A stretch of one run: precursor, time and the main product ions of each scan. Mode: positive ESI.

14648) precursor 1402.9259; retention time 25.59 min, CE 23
202.0778  999
252.8011  240
1161.5750  260
1347.0555  227

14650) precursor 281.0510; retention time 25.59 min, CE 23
59.0115  245
104.8830  197
141.9437  191
202.0775  999
281.0522  564

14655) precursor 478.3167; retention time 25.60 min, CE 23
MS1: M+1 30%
114.0362  176
192.9044  181
202.0777  999
203.0822  313
327.7027  176
331.9760  199
383.2995  190
407.2679  180
465.1754  175
474.8161  191

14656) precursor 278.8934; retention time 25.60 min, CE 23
60.8975  236
202.0777  999
260.2653  226

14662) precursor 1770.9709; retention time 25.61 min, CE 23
202.0775  999
216.8682  233
222.3644  210
469.1624  245
489.8393  209
677.8920  234

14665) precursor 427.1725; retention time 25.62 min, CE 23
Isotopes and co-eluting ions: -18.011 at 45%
108.9614  141
202.0778  663
206.9097  149
248.7404  189
291.9736  142
419.8661  169
427.1732  999

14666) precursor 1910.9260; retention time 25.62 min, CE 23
161.3553  235
202.0781  999
252.2815  255
442.3257  334
697.4354  284
779.4364  275
1100.3912  287
1290.2352  280
1354.2954  296
1466.0898  292
1545.7815  272
1750.7830  317
1853.6852  350

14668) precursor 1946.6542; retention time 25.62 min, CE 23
150.2264  285
154.4354  259
200.3414  231
202.0784  999
279.1317  272
430.9448  262
616.6509  323
889.4603  334
974.2107  270
1026.7393  355
1210.8110  296
1594.0830  336

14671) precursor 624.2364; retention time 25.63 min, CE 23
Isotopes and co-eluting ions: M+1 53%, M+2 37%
88.9782  250
145.9319  216
194.7761  206
202.0780  999
203.0824  218
261.1317  205
295.1029  300
411.0283  197
453.0391  213
618.2461  284

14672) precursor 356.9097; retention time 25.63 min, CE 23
90.9166  230
92.9069  220
194.9980  211
202.0780  999
322.1876  251

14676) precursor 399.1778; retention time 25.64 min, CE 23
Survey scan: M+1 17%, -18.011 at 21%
62.1481  24
67.2307  22
68.6391  21
158.2685  23
185.6903  26
202.0778  134
264.4667  23
394.4993  25
399.1777  999

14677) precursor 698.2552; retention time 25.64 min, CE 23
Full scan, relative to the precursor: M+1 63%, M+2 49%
202.0778  999
207.8621  187
221.0845  439
227.2879  176
234.0965  165
239.0951  586
291.2557  177
360.9825  171
369.1212  608
595.3976  177
629.2538  199

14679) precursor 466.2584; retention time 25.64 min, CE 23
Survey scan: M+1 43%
50.0520  222
87.0369  186
94.8748  185
100.0496  182
202.0776  999
330.2540  212

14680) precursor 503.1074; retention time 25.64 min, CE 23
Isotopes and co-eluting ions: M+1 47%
135.9246  196
149.0439  231
167.0555  382
202.0773  999
281.0521  232
299.0618  924
344.9760  257
384.2657  193
409.1155  175
415.0360  556
425.4782  198
453.6774  164
462.7507  187
469.3456  192

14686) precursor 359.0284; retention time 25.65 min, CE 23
90.9812  136
101.0324  125
120.9496  134
202.0780  999
351.3630  159

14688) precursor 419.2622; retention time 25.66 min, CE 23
55.0532  241
153.1249  280
202.0781  999
203.0812  333
218.8002  232
264.8605  265
308.9984  243
346.8149  260
361.9941  247
374.8327  244

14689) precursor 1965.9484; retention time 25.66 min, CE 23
152.0629  203
192.4886  200
202.0785  999
233.5344  206
275.7205  215
296.8576  252
346.2811  218
436.9850  225
444.3565  258
784.5158  249
885.4496  221
1382.5796  238

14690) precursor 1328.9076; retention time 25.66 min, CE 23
202.0779  999
203.0619  226
389.0670  280
430.0334  264
677.5591  296
823.1776  337
929.0708  265
1240.9719  291
1241.1653  275

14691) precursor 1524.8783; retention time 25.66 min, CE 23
158.8740  319
181.9109  359
202.0783  999
228.0021  386
313.5241  400
419.6212  382
432.8481  333
774.6487  343
1118.7748  366

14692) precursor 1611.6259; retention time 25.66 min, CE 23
202.0783  999
203.0209  228
218.5867  233
278.8051  212
300.6969  212
462.0950  206
673.5173  267
1358.2819  267
1395.3655  231

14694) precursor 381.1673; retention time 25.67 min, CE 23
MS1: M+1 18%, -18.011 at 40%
71.9364  63
151.0473  50
202.0773  265
207.1780  53
359.7126  67
381.1676  999

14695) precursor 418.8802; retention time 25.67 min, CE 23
66.0887  230
114.1430  235
132.9659  225
176.0009  200
202.0779  999
203.0815  283
221.8284  222
242.8489  243
283.9910  208
374.2103  202
383.1688  259

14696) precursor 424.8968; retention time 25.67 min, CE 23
55.0503  203
92.1201  178
179.8582  182
202.0780  999
321.1699  236
326.1191  204
388.2441  178

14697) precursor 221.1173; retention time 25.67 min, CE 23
74.9414  46
90.9766  403
141.1320  43
172.8932  46
202.0777  307
221.1173  999

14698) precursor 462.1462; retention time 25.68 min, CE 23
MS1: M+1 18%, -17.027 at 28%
82.9795  159
92.0492  173
104.9153  155
202.0778  999
243.2381  166
284.9235  195
298.8741  167
446.1656  162

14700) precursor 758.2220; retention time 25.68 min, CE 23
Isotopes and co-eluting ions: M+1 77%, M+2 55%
104.0177  37
107.9669  54
149.0451  122
167.0555  77
202.0783  175
221.0847  107
225.0436  105
239.0947  249
281.0509  319
295.1032  79
299.0616  999
341.0182  117
355.0694  391
359.0286  458
369.1231  47
415.0360  453
429.0887  669
482.6625  35
493.4733  35
503.1072  596
515.4774  39
758.2225  70

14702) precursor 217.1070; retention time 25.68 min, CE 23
51.0642  140
64.9440  151
155.0704  262
187.8968  140
202.0776  999
217.1063  926

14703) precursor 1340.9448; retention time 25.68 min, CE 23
165.5254  204
202.0772  999
440.8853  225
831.2687  241

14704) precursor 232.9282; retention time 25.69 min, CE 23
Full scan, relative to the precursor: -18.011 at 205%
88.9780  243
122.8723  180
132.0108  183
202.0777  999
232.9278  238

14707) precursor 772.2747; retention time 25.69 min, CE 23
88.9783  194
129.8387  230
202.0770  999
208.1541  220
291.1005  216
305.1408  198
323.9426  212
353.2722  236
691.7181  242

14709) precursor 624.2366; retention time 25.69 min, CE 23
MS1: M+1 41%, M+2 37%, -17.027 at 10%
83.9351  209
103.8946  230
202.0780  999
203.0842  178
208.1125  173
411.7053  173
435.4531  180
537.8931  172

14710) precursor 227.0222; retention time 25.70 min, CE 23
60.2472  211
66.7166  263
67.3978  198
73.4618  204
98.9010  210
202.0778  999
203.0815  361

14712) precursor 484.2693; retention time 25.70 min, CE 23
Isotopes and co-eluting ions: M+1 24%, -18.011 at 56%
180.9977  290
202.0778  999
258.1081  346
484.2759  906

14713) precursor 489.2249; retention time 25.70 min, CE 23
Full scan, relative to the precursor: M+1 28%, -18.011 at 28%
85.8800  67
202.0774  374
214.8579  58
218.1380  62
224.0600  66
290.1870  62
424.4035  61
428.8800  63
444.5300  65
485.9246  65
489.2255  999

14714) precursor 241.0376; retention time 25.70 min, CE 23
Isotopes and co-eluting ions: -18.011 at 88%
88.9782  215
109.9071  170
198.2217  147
202.0776  999
223.2055  199
241.0367  201

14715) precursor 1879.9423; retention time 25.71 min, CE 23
195.1741  265
197.4537  262
202.0779  999
228.5189  252
231.8997  246
248.2996  269
509.0665  278
663.8421  285
806.3279  272
1146.1823  287
1161.5350  306
1539.4938  316
1744.8483  271
1763.8225  318

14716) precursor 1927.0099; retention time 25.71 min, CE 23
165.7667  414
197.6633  399
202.0780  999
247.4023  382
321.9809  383
354.7613  444
1005.4306  528
1092.5139  491
1150.9694  463
1564.8907  465

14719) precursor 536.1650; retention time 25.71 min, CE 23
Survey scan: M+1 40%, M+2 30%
95.0480  175
122.0504  140
127.8483  150
202.0776  999
203.0811  189
232.9522  142
281.0521  294
299.0612  979
415.0368  498
503.1081  409

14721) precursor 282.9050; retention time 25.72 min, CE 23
76.9310  179
110.9509  188
121.1521  213
171.0594  207
190.8368  186
201.1367  168
202.0774  999
203.0815  281

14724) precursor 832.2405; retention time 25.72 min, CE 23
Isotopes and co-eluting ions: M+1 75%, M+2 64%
88.9783  80
97.1235  77
202.0776  380
221.0844  114
239.0954  122
258.1581  74
281.0511  135
299.0618  377
355.0700  999
359.0289  131
385.2888  68
415.0365  150
429.0893  213
503.1092  86
656.9260  64
668.3846  69
729.2656  80

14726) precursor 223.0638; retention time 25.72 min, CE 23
111.9703  86
164.8078  95
202.0778  402
223.0638  999

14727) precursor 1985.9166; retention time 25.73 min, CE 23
202.0778  999
266.5367  264
1013.2264  303
1021.5024  274
1138.0153  334
1253.6165  309

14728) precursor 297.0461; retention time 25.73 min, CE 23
82.0783  270
202.0780  999
203.0842  315
221.9930  276
291.8562  241
297.0466  959

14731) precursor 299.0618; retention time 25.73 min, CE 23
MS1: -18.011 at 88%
55.9724  225
176.9352  231
197.0060  222
202.0779  999
203.0813  271
234.8575  270
299.0630  458

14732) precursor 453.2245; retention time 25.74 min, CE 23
57.0566  169
77.8979  198
82.8970  189
83.9772  191
88.9581  175
98.0574  162
161.9519  179
166.8348  157
202.0780  999
335.7091  184
448.6708  180
449.5109  166
453.2242  708

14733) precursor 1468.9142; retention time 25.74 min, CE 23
171.7958  191
180.0555  194
193.9418  189
202.0777  999
208.8460  171
280.3484  181
443.0147  181
1349.6110  203

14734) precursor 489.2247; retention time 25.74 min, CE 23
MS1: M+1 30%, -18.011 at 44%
69.9182  162
202.0779  999
233.1398  143
242.0675  154
297.0340  154
336.7164  161
342.0776  169
487.2776  163

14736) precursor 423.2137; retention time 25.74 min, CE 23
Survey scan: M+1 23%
202.0776  292
270.9827  60
271.0043  59
423.2135  999

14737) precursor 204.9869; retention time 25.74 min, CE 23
66.0813  114
88.9783  166
183.1413  97
202.0770  705
204.9869  999

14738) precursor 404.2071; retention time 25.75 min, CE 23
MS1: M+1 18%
88.9485  185
163.1740  175
177.0444  170
202.0773  999
203.0813  219
238.9178  205

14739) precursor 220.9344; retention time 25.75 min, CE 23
88.9783  216
90.9766  789
202.0776  999
203.0850  179

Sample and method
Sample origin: Homo sapiens
Acquired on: Thermo Orbitrap Exploris 240
Study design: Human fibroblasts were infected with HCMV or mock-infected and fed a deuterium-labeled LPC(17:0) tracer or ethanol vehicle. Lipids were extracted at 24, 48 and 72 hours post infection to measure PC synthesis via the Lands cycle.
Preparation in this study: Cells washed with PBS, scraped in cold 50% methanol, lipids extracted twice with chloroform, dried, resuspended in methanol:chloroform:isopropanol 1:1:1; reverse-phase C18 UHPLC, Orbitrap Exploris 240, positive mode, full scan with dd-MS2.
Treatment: HCMV infection (TB40/E-GFP)
Strain: HFF-hTERT fibroblasts
Material: cultured fibroblast cells
Time: 24 hours post infection
Data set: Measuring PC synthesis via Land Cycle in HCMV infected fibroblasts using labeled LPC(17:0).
